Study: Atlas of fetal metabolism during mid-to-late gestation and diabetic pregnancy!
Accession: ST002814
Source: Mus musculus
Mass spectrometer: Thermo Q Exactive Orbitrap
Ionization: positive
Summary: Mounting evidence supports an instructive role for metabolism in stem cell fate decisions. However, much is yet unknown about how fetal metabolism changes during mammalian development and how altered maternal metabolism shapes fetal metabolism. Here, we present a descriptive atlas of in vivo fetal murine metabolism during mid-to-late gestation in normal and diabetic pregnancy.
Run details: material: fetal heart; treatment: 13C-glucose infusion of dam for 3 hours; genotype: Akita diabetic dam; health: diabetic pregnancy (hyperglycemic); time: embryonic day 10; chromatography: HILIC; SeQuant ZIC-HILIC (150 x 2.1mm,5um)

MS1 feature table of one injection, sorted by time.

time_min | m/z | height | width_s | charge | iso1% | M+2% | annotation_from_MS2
1.82 | 229.1437 | 6.0e5 | 16 | - | - | - |
1.82 | 262.1651 | 5.8e5 | 39 | - | - | - |
1.82 | 433.1495 | 5.5e5 | 13 | - | - | - |
1.82 | 435.1652 | 5.4e5 | 19 | - | - | - |
1.82 | 115.0757 | 5.2e5 | 19 | - | - | - |
1.82 | 169.1224 | 5.1e5 | 11 | - | - | - |
1.82 | 211.1329 | 4.7e5 | 22 | - | - | - |
1.82 | 216.1961 | 3.9e5 | 25 | - | - | - |
1.82 | 137.0962 | 3.5e5 | 19 | - | - | - |
1.87 | 172.1333 | 2.3e7 | 22 | 1 | 10 | - | C9H18NO2+
1.87 | 301.2849 | 1.3e7 | 13 | 1 | 19 | - |
1.87 | 241.1911 | 9.9e6 | 11 | 1 | 13 | - |
1.87 | 229.1911 | 6.1e6 | 13 | 1 | 14 | - |
1.87 | 193.1437 | 5.2e6 | 11 | - | - | - |
1.87 | 343.2954 | 3.7e6 | 16 | 1 | 25 | - |
1.87 | 221.1699 | 3.1e6 | 30 | 2 | 26 | - |
1.87 | 210.1701 | 2.5e6 | 11 | - | - | - |
1.87 | 344.2278 | 1.9e6 | 11 | - | - | - |
1.87 | 152.1282 | 1.8e6 | 22 | - | - | - |
1.87 | 221.1648 | 1.5e6 | 13 | - | - | - |
1.87 | 292.2119 | 1.2e6 | 13 | - | - | - |
1.87 | 244.1908 | 1.2e6 | 16 | - | - | - |
1.87 | 170.1540 | 9.9e5 | 32 | - | - | - |
1.87 | 450.1756 | 8.7e5 | 13 | - | - | - |
1.87 | 215.1279 | 8.2e5 | 16 | - | - | - |
1.87 | 223.1541 | 7.0e5 | 34 | - | - | - |
1.87 | 141.0911 | 5.4e5 | 34 | - | - | - |
1.87 | 202.2166 | 4.4e5 | 19 | - | - | - |
1.87 | 227.1279 | 3.8e5 | 14 | - | - | - |
1.87 | 240.1595 | 3.6e5 | 19 | - | - | - |
1.91 | 190.1440 | 4.7e6 | 11 | - | - | - |
1.91 | 158.1177 | 3.2e6 | 34 | - | - | - |
1.91 | 215.1754 | 3.1e6 | 11 | - | - | - |
1.91 | 290.1962 | 2.9e6 | 11 | - | - | - |
1.91 | 285.2899 | 1.3e6 | 22 | 1 | 24 | - |
1.91 | 434.1810 | 1.1e6 | 27 | - | - | - |
1.91 | 362.2537 | 6.6e5 | 14 | - | - | - |
1.91 | 230.1750 | 6.6e5 | 19 | - | - | - |
1.91 | 441.3325 | 6.1e5 | 14 | - | - | - |
1.91 | 197.1172 | 4.2e5 | 16 | - | - | - |
1.91 | 185.1173 | 3.7e5 | 25 | - | - | - |
1.96 | 192.1596 | 1.2e9 | 11 | 1 | 10 | - | Triisopropanolamine, C9H21NO3 [M+H]+
1.96 | 201.1598 | 3.0e8 | 8 | 1 | 11 | - |
1.96 | 184.1335 | 2.2e7 | 8 | - | - | - | C10H18NO2+
1.96 | 302.1961 | 1.2e7 | 11 | 1 | 18 | - | C15H28NO5+
1.96 | 174.1490 | 1.1e7 | 11 | 1 | 8 | - |
1.96 | 256.1309 | 9.0e6 | 8 | - | - | - |
1.96 | 88.0756 | 4.3e6 | 8 | - | - | - |
1.96 | 156.1385 | 3.9e6 | 17 | - | - | - |
1.96 | 256.1754 | 3.1e6 | 8 | - | - | - |
1.96 | 193.1565 | 2.5e6 | 8 | - | - | - |
1.96 | 687.4501 | 1.9e6 | 8 | - | - | - |
1.96 | 239.1488 | 1.7e6 | 8 | - | - | - |
1.96 | 617.3219 | 1.7e6 | 8 | - | - | - |
1.96 | 276.1808 | 1.6e6 | 8 | - | - | - |
1.96 | 449.1447 | 1.5e6 | 11 | - | - | - |
1.96 | 218.1388 | 1.1e6 | 56 | - | - | - |
1.96 | 285.1334 | 9.7e5 | 14 | - | - | - |
1.96 | 139.1118 | 8.4e5 | 14 | - | - | - |
1.96 | 216.1597 | 7.8e5 | 33 | - | - | - |
1.96 | 226.1439 | 7.1e5 | 30 | - | - | - |
1.96 | 244.1543 | 5.9e5 | 64 | - | - | - |
1.96 | 121.1014 | 5.4e5 | 27 | - | - | - |
1.96 | 214.1437 | 4.9e5 | 28 | - | - | - |
1.96 | 274.1652 | 4.9e5 | 22 | - | - | - |
1.96 | 183.1018 | 4.6e5 | 19 | - | - | - |
1.96 | 143.1068 | 4.5e5 | 25 | - | - | - |
1.96 | 196.1333 | 4.5e5 | 17 | - | - | - |
1.96 | 204.1231 | 3.9e5 | 98 | - | - | - |
2.00 | 481.4170 | 3.1e6 | 14 | 1 | 27 | - |
2.00 | 223.1418 | 2.1e6 | 20 | - | - | - |
2.00 | 479.4016 | 1.3e6 | 14 | 1 | 31 | - |
2.00 | 137.0810 | 1.2e6 | 37 | - | - | - |
2.00 | 480.4210 | 7.7e5 | 17 | - | - | - |
2.00 | 247.1666 | 7.3e5 | 14 | - | - | - |
2.00 | 487.4277 | 5.5e5 | 11 | - | - | - |
2.00 | 318.1913 | 4.0e5 | 14 | - | - | - |
2.00 | 230.1391 | 3.1e5 | 64 | - | - | - |
2.05 | 200.1454 | 4.2e7 | 29 | 1 | 10 | - |
2.05 | 199.1490 | 1.0e7 | 29 | - | - | - |
2.05 | 114.0917 | 3.4e6 | 26 | - | - | - |
2.05 | 187.1443 | 3.3e6 | 29 | - | - | - |
2.05 | 217.1719 | 3.3e6 | 29 | - | - | - |
2.05 | 320.2559 | 8.7e5 | 26 | 1 | 22 | - |
2.05 | 216.1753 | 8.0e5 | 29 | - | - | - |
2.05 | 282.2954 | 7.4e5 | 20 | - | - | - |
2.05 | 395.3632 | 6.5e5 | 14 | - | - | - |
2.05 | 192.1985 | 5.0e5 | 20 | - | - | - |
2.05 | 260.1857 | 4.7e5 | 42 | - | - | - |
2.05 | 280.3853 | 3.7e5 | 34 | - | - | - |
2.05 | 326.3781 | 3.4e5 | 34 | - | - | - |
2.05 | 295.1955 | 3.3e5 | 23 | - | - | - |
2.05 | 280.1996 | 2.5e5 | 17 | - | - | - |
2.09 | 146.1177 | 5.3e5 | 32 | - | - | - | C7H16NO2+
2.09 | 318.2404 | 4.4e5 | 22 | - | - | - |
2.14 | 151.0966 | 2.1e6 | 33 | - | - | - |
2.14 | 168.1231 | 1.5e6 | 33 | - | - | - |
2.14 | 462.2980 | 1.5e6 | 20 | 1 | 40 | - |
2.14 | 162.1126 | 4.8e5 | 57 | - | - | - |
2.14 | 302.2454 | 2.4e5 | 38 | - | - | - |
2.14 | 248.1492 | 2.4e5 | 44 | - | - | - |
2.19 | 198.0527 | 2.5e7 | 23 | 1 | 6 | 1 |
2.19 | 181.0262 | 1.5e7 | 26 | 1 | 5 | - |
2.19 | 460.2819 | 7.6e5 | 15 | - | - | - |
2.19 | 200.1526 | 5.8e5 | 32 | - | - | - |
2.19 | 192.1272 | 5.0e5 | 20 | - | - | - |
2.19 | 139.0754 | 3.1e5 | 53 | - | - | - |
2.19 | 304.2610 | 2.5e5 | 33 | - | - | - |
2.24 | 173.1287 | 7.9e5 | 35 | - | - | - |
2.24 | 222.0527 | 7.7e5 | 30 | - | - | - |
2.24 | 144.1020 | 3.5e5 | 44 | - | - | - |
2.28 | 206.1388 | 6.0e6 | 38 | 1 | 9 | - | Dexpanthenol, C9H19NO4 [M+H]+
2.28 | 156.1021 | 3.1e6 | 48 | 1 | 10 | - |
2.28 | 192.2325 | 4.7e5 | 20 | - | - | - |
2.34 | 208.1545 | 3.3e6 | 45 | 1 | 11 | - |
2.34 | 218.1752 | 5.6e5 | 49 | - | - | - |
2.34 | 332.3310 | 2.7e5 | 35 | - | - | - |
2.38 | 246.1701 | 1.3e6 | 57 | 1 | 13 | - |
2.38 | 120.0559 | 8.7e5 | 21 | - | - | - |
2.38 | 240.1442 | 7.1e5 | 48 | - | - | - |
2.43 | 223.1177 | 1.1e6 | 45 | 1 | 9 | - |
2.48 | 200.1284 | 3.2e5 | 60 | - | - | - |
2.48 | 142.0864 | 2.9e5 | 52 | - | - | - |
2.54 | 202.1802 | 7.2e6 | 39 | 1 | 11 | - |
2.54 | 123.0556 | 5.6e6 | 30 | 1 | 8 | - | C6H6N2O [M+H]+
2.54 | 304.2998 | 4.3e5 | 42 | 1 | 22 | - |
2.64 | 144.9823 | 3.7e6 | 15 | 1 | 5 | - |
2.64 | 176.1283 | 9.1e5 | 37 | - | - | - |
2.64 | 130.0865 | 9.0e5 | 34 | 1 | 8 | - | C6H12NO2+
2.64 | 244.2635 | 8.1e5 | 52 | 1 | 20 | - |
2.68 | 170.1177 | 2.7e6 | 63 | 1 | 11 | - | C9H16NO2+
2.68 | 148.0969 | 1.6e6 | 31 | 1 | 7 | - |
2.68 | 172.0969 | 2.8e5 | 84 | - | - | - |
2.73 | 188.1284 | 3.9e6 | 64 | 1 | 9 | - | C9H18NO3+
2.79 | 144.9823 | 4.0e6 | 70 | - | - | - |
2.79 | 146.9805 | 1.8e6 | 85 | 1 | 4 | - |
2.79 | 210.0797 | 5.2e5 | 49 | 1 | 8 | - |
2.79 | 380.0870 | 2.8e5 | 55 | - | - | - |
2.79 | 262.0241 | 2.6e5 | 49 | - | - | - |
2.84 | 233.9149 | 7.6e5 | 43 | - | - | - |
2.84 | 235.9131 | 7.0e5 | 43 | - | - | - |
2.89 | 139.0504 | 1.2e6 | 44 | 1 | 6 | - | C6H7N2O2+
2.94 | 148.1333 | 7.9e5 | 37 | 1 | 8 | - |
2.99 | 232.1545 | 3.1e6 | 56 | 1 | 13 | 2 | C11H22NO4+
3.05 | 174.1127 | 1.1e6 | 57 | - | - | - |
3.05 | 124.0396 | 2.9e5 | 50 | - | - | - |
3.15 | 134.0814 | 6.6e5 | 34 | 1 | 6 | - |
3.15 | 186.1127 | 5.5e5 | 63 | 1 | 10 | - |
3.21 | 140.0344 | 2.7e5 | 41 | - | - | - |
3.25 | 150.1126 | 1.9e7 | 41 | 1 | 0 | 1 |
3.25 | 151.1159 | 1.3e6 | 41 | 1 | 2 | - |
3.30 | 271.2744 | 3.5e5 | 51 | 1 | 18 | - |
3.30 | 132.1021 | 3.5e5 | 44 | 1 | 8 | - |
3.41 | 268.1041 | 3.7e6 | 41 | 1 | 12 | 2 | C10H14N5O4+
3.46 | 242.0999 | 5.0e5 | 48 | 1 | 9 | - |
3.46 | 200.1646 | 2.5e5 | 41 | - | - | - |
3.51 | 200.0919 | 1.6e6 | 57 | 1 | 10 | - | C9H14NO4+
3.51 | 202.1075 | 4.6e5 | 64 | - | - | - |
3.62 | 220.1180 | 5.9e6 | 54 | 1 | 10 | 1 | pantothenic acid, C9H17NO5 [M+H]+
3.68 | 136.0619 | 4.7e6 | 32 | 1 | 6 | - |
3.68 | 196.0641 | 5.0e5 | 38 | 1 | 7 | 4 |
3.73 | 218.1388 | 1.4e6 | 51 | 1 | 14 | 1 |
3.78 | 210.1338 | 1.2e6 | 41 | 1 | 9 | 2 |
3.78 | 258.1701 | 1.1e6 | 23 | 1 | 14 | - | C13H24NO4+
3.84 | 114.0666 | 6.2e6 | 38 | 1 | 4 | - |
3.84 | 132.0658 | 3.6e5 | 48 | 1 | 6 | - | C5H10NO3+
3.89 | 142.0864 | 2.9e5 | 48 | 1 | 9 | - |
3.95 | 148.1333 | 4.1e5 | 22 | 1 | 7 | - |
4.05 | 166.0864 | 1.3e7 | 28 | - | - | - | C9H12NO2+
4.05 | 167.0912 | 5.2e6 | 34 | 1 | 5 | 1 |
4.05 | 184.1182 | 2.6e6 | 37 | 1 | 6 | - | C6H18NO5+
4.05 | 120.0811 | 1.6e6 | 28 | 1 | 8 | - | C8H10N+
4.05 | 332.1702 | 4.6e5 | 22 | 1 | 18 | - |
4.10 | 189.0735 | 2.4e6 | 37 | 1 | 6 | 1 |
4.10 | 88.0763 | 9.8e5 | 9 | - | - | - |
4.10 | 160.0970 | 5.6e5 | 57 | - | - | - | C7H14NO3+
4.10 | 241.1546 | 3.1e5 | 154 | - | - | - |
4.15 | 446.2189 | 2.8e5 | 22 | 1 | 20 | - |
4.20 | 298.1668 | 7.6e5 | 31 | 1 | 11 | - |
4.20 | 281.1402 | 7.1e5 | 31 | 1 | 11 | - |
4.20 | 303.1220 | 3.5e5 | 25 | 1 | 11 | - |
4.25 | 137.0810 | 1.1e7 | 34 | 1 | 6 | 1 |
4.25 | 154.1075 | 3.5e6 | 31 | 1 | 5 | - |
4.25 | 119.0706 | 9.7e5 | 28 | 1 | 5 | - |
4.25 | 159.0629 | 5.0e5 | 37 | 1 | 6 | - |
4.36 | 88.0763 | 3.8e6 | 12 | 1 | 6 | - |
4.36 | 180.0690 | 4.2e5 | 28 | 1 | 7 | 5 |
4.36 | 262.1649 | 2.9e5 | 50 | 1 | 12 | - |
4.41 | 144.1020 | 1.2e6 | 37 | 1 | 8 | - |
4.41 | 298.1859 | 5.3e5 | 25 | 1 | 12 | - |
4.41 | 412.2347 | 3.9e5 | 22 | 1 | 15 | - |
4.46 | 362.0859 | 1.3e6 | 43 | 1 | 12 | 3 |
4.46 | 228.0979 | 3.9e5 | 37 | - | - | - |
4.46 | 268.1754 | 3.3e5 | 28 | 1 | 11 | - |
4.51 | 197.1134 | 4.7e5 | 19 | 1 | 6 | - |
4.51 | 204.0910 | 2.8e5 | 31 | 1 | 9 | - |
4.56 | 209.0921 | 6.1e5 | 31 | 1 | 11 | - | Kynurenine, C10H12N2O3 [M+H]+
4.56 | 121.0723 | 5.6e5 | 13 | 1 | 6 | - |
4.56 | 126.0777 | 3.5e5 | 28 | - | - | - |
4.67 | 204.1231 | 4.0e7 | 37 | 1 | 11 | 4 | C9H18NO4+
